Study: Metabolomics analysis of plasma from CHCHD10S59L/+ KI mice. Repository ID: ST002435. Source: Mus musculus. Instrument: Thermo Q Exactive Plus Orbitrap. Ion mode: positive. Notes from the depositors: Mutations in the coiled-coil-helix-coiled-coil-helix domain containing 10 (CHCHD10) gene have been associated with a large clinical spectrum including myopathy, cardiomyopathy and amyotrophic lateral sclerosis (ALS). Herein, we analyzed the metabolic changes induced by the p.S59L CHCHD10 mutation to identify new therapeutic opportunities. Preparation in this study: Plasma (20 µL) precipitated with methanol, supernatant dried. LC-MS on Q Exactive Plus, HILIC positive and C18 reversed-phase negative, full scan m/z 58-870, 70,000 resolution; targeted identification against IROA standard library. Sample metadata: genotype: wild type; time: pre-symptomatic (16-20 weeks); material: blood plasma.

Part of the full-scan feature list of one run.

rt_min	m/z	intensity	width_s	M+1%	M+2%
1.38	330.265	1.5e6	5	-	-
1.38	191.107	1.4e6	2	-	-
1.38	80.050	1.3e6	3	-	-
1.38	106.066	1.1e6	2	-	-
1.38	212.092	9.9e5	3	-	-
1.38	760.546	9.2e5	3	-	-
1.38	87.045	9.2e5	2	-	-
1.38	819.594	8.8e5	3	111	-
1.38	357.239	8.0e5	2	-	-
1.38	227.128	7.0e5	6	-	-
1.38	252.160	6.8e5	5	-	-
1.38	620.126	6.7e5	3	-	-
1.38	514.360	6.7e5	4	-	-
1.38	585.758	5.4e5	2	-	-
1.38	73.066	5.0e5	1	-	-
1.38	769.062	1.9e6	3	73	-
1.38	754.058	1.8e6	2	-	-
1.38	681.496	1.7e6	2	44	-
1.38	637.471	1.5e6	3	69	-
1.38	610.449	1.3e6	2	88	-
1.38	739.538	1.2e6	3	-	-
1.38	595.773	1.2e6	3	86	-
1.38	789.565	1.2e6	2	-	-
1.38	731.522	1.1e6	2	-	-
1.38	494.408	1.1e6	2	-	-
1.38	664.155	1.1e6	2	-	-
1.38	361.140	1.1e6	2	-	-
1.38	69.070	1.1e6	3	-	-
1.38	132.081	9.4e5	2	-	-
1.38	634.469	9.2e5	3	108	-
1.38	106.074	7.5e5	4	-	-
1.38	711.019	7.3e5	3	-	-
1.38	504.316	7.1e5	2	-	-
1.38	639.800	6.7e5	3	100	-
1.38	59.050	6.6e5	3	-	-
1.38	69.034	6.6e5	2	-	-
1.38	224.129	5.4e5	1	-	-
1.38	664.488	5.3e5	2	-	-
1.38	666.493	2.1e6	2	71	-
1.38	724.535	2.1e6	2	84	-
1.38	529.295	2.0e6	2	30	-
1.38	576.427	1.7e6	2	62	-
1.38	695.514	1.7e6	2	41	-
1.38	591.435	1.7e6	2	-	-
1.38	556.443	1.7e6	2	-	-
1.38	171.115	1.6e6	2	-	-
1.38	115.055	1.6e6	3	-	-
1.38	608.449	1.5e6	2	79	-
1.38	590.428	1.5e6	3	-	-
1.38	571.754	1.4e6	2	69	-
1.38	546.401	1.3e6	2	-	-
1.38	644.477	1.3e6	3	-	-
1.38	600.433	1.2e6	3	-	-
1.38	540.448	1.1e6	2	-	-
1.38	683.501	1.1e6	2	-	-
1.38	614.485	1.1e6	2	-	-
1.38	280.228	1.1e6	2	-	-
1.38	466.300	9.9e5	2	-	-
1.38	586.435	8.9e5	3	81	-
1.38	634.454	8.7e5	3	-	-
1.38	567.082	7.7e5	2	-	-
1.38	738.532	7.6e5	2	-	-
1.38	463.354	7.0e5	4	-	-
1.38	623.453	6.9e5	2	-	-
1.38	818.585	6.9e5	2	-	-
1.38	504.269	5.4e5	2	-	-
1.38	82.066	5.0e5	3	-	-
1.38	212.129	4.8e5	2	-	-
1.38	157.134	4.6e5	2	-	-
1.38	77.039	4.4e5	3	-	-
1.39	688.505	2.5e6	3	60	-
1.39	251.186	2.5e6	2	-	-
1.39	775.569	2.3e6	3	96	-
1.39	630.464	2.2e6	3	-	-
1.39	557.079	2.1e6	1	102	-
1.39	359.256	1.9e6	2	-	-
1.39	746.549	1.8e6	3	120	-
1.39	307.239	1.8e6	3	-	-
1.39	512.417	1.6e6	2	-	-
1.39	570.459	1.5e6	2	39	-
1.39	804.590	1.4e6	2	130	-
1.39	761.552	1.4e6	3	86	-
1.39	673.500	1.3e6	3	61	-
1.39	113.097	1.3e6	3	-	-
1.39	484.365	1.3e6	2	-	-
1.39	513.301	1.2e6	3	-	-
1.39	263.201	1.2e6	3	-	-
1.39	369.276	1.2e6	3	-	-
1.39	534.310	1.2e6	3	-	-
1.39	516.300	1.1e6	2	-	-
1.39	462.268	1.1e6	2	-	-
1.39	584.475	1.0e6	2	-	-
1.39	245.060	9.1e5	2	-	-
1.39	663.147	9.1e5	2	-	-
1.39	659.148	9.0e5	2	-	-
1.39	151.087	8.9e5	2	-	-
1.39	703.509	8.4e5	3	-	-
1.39	625.125	8.4e5	3	130	-
1.39	674.160	8.1e5	1	-	-
1.39	356.255	8.0e5	2	-	-
1.39	630.964	7.1e5	2	-	-
1.39	522.326	6.8e5	4	-	-
1.39	585.770	5.8e5	2	-	-
1.39	126.022	5.8e5	6	-	-
1.39	92.058	5.8e5	2	-	-
1.39	409.190	5.5e5	2	-	-
1.39	520.311	4.7e5	3	-	-
1.39	367.296	2.3e6	2	-	-
1.39	100.113	2.0e6	3	-	-
1.39	355.261	1.9e6	3	-	-
1.39	189.113	1.8e6	2	-	-
1.39	710.517	1.7e6	1	-	-
1.39	238.064	1.7e6	6	-	-
1.39	264.233	1.6e6	2	-	-
1.39	601.440	1.6e6	2	-	-
1.39	797.581	1.5e6	3	81	-
1.39	373.275	1.4e6	2	-	-
1.39	605.442	1.2e6	2	76	-
1.39	615.120	1.2e6	2	156	-
1.39	652.474	1.2e6	2	48	-
1.39	630.132	1.1e6	3	-	-
1.39	506.331	1.1e6	2	-	-
1.39	247.206	1.0e6	2	-	-
1.39	337.250	1.0e6	2	-	-
1.39	663.819	1.0e6	3	-	-
1.39	732.531	1.0e6	2	69	-
1.39	140.107	9.7e5	2	-	-
1.39	327.265	9.3e5	2	-	-
1.39	659.985	9.2e5	3	-	-
1.39	381.276	9.1e5	3	-	-
1.39	245.191	8.9e5	2	-	-
1.39	367.260	8.6e5	3	-	-
1.39	552.407	8.6e5	2	-	-
1.39	512.269	8.5e5	3	-	-
1.39	412.307	7.7e5	3	-	-
1.39	456.318	7.3e5	9	-	-
1.39	639.139	6.8e5	2	-	-
1.39	812.099	6.4e5	3	-	-
1.39	108.081	6.4e5	2	-	-
1.39	371.292	6.0e5	2	-	-
1.39	600.780	5.8e5	3	-	-
1.39	702.849	5.5e5	3	-	-
1.39	227.180	5.3e5	2	-	-
1.40	659.484	2.5e6	3	-	-
1.40	255.175	2.0e6	2	-	-
1.40	768.560	1.9e6	3	-	-
1.40	790.572	1.2e6	3	99	-
1.40	537.731	1.2e6	3	-	-
1.40	591.102	1.1e6	4	-	-
1.40	533.317	1.1e6	5	-	-
1.40	702.519	1.1e6	2	-	-
1.40	649.144	1.0e6	2	-	-
1.40	782.576	1.0e6	3	78	-
1.40	600.469	1.0e6	3	-	-
1.40	579.428	9.3e5	3	-	-
1.40	546.311	8.2e5	3	-	-
1.40	157.101	7.5e5	1	-	-
1.40	407.210	7.0e5	1	-	-
1.40	591.770	6.6e5	3	-	-
1.40	547.063	5.5e5	2	-	-
1.40	255.207	4.9e5	3	-	-
1.40	567.417	4.7e5	2	-	-
1.40	210.110	2.5e6	3	-	-
1.40	696.015	1.2e6	3	-	-
1.40	586.764	1.1e6	2	-	-
1.40	561.750	1.1e6	4	-	-
1.40	826.602	9.4e5	3	68	-
1.40	581.099	8.5e5	3	110	-
1.40	649.492	7.4e5	2	-	-
1.40	620.454	7.3e5	3	-	-
1.40	329.244	7.3e5	3	-	-
1.40	615.960	4.7e5	2	-	-
1.40	692.844	4.6e5	2	-	-
1.41	753.555	1.5e6	3	36	-
1.41	205.042	1.4e6	3	-	-
1.41	542.738	8.1e5	2	-	-
1.41	363.205	7.4e5	2	-	-
1.41	673.480	6.3e5	1	-	-
1.41	704.013	6.2e5	2	-	-
1.41	391.285	4.6e5	2	-	-
1.41	564.321	1.4e6	2	41	-
1.41	313.250	1.2e6	3	-	-
1.41	259.170	1.1e6	3	-	-
1.41	177.047	8.9e5	2	-	-
1.41	383.303	7.2e5	12	-	-
1.41	324.238	5.8e5	3	-	-
1.41	357.276	5.8e5	3	-	-
1.41	193.144	5.3e5	7	-	-
1.41	178.123	4.3e5	2	-	-
1.41	363.220	3.8e5	2	-	-
1.42	276.197	1.6e6	3	-	-
1.42	257.268	7.8e5	4	-	-
1.42	250.217	7.8e5	4	-	-
1.42	322.202	6.0e5	8	-	-
1.42	163.031	4.5e5	2	-	-
1.42	263.238	3.5e5	2	-	-
1.42	248.202	1.0e6	3	-	-
1.42	212.129	5.9e5	1	-	-
1.42	144.102	1.6e6	6	-	-
1.42	277.181	8.7e5	4	-	-
